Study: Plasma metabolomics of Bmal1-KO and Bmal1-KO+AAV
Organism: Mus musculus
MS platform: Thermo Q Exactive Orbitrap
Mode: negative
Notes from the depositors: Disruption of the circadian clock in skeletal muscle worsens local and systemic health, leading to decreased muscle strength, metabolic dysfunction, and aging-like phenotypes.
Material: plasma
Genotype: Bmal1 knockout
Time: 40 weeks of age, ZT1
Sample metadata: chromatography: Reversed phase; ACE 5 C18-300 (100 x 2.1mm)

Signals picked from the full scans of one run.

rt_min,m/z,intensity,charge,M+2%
7.25,359.098,1.4e5,1,-
7.25,313.092,2.0e5,1,-
7.25,308.966,6.1e5,-,-
7.25,79.956,3.6e5,-,-
7.26,302.949,2.3e5,-,-
7.26,252.948,1.7e5,-,-
7.26,172.752,1.1e5,-,-
7.26,346.989,1.6e5,1,-
7.26,173.228,1.6e5,-,-
7.27,392.047,3.6e5,1,10
7.27,308.117,1.3e5,1,-
7.27,281.111,1.2e5,-,-
7.27,175.990,3.3e5,1,-
7.27,230.949,3.3e5,1,32
7.27,220.064,3.0e5,-,-
7.27,384.946,1.9e5,1,17
7.27,229.155,1.7e5,-,-
7.27,90.027,1.6e5,-,-
7.27,242.973,1.0e5,-,-
7.27,79.956,3.7e5,-,-
7.27,249.097,1.1e5,-,-
7.27,279.102,1.1e5,-,-
7.28,224.054,1.8e5,-,-
7.28,253.119,7.9e5,1,-
7.28,379.064,2.8e5,-,-
7.28,175.097,4.8e5,1,-
7.29,217.017,8.8e5,1,5
7.30,88.988,3.4e5,-,-
7.30,285.005,2.6e5,1,-
7.30,257.969,1.3e5,-,-
7.31,194.046,4.0e5,1,-
7.32,179.035,1.1e5,-,-
7.33,210.040,1.1e5,1,-
7.35,189.077,2.3e5,1,-
7.35,216.981,4.3e5,1,-
7.35,219.087,1.9e5,1,-
7.36,277.119,7.6e5,1,2
7.36,313.056,4.5e5,1,3
7.37,313.092,1.1e5,1,-
7.39,187.061,1.1e5,1,-
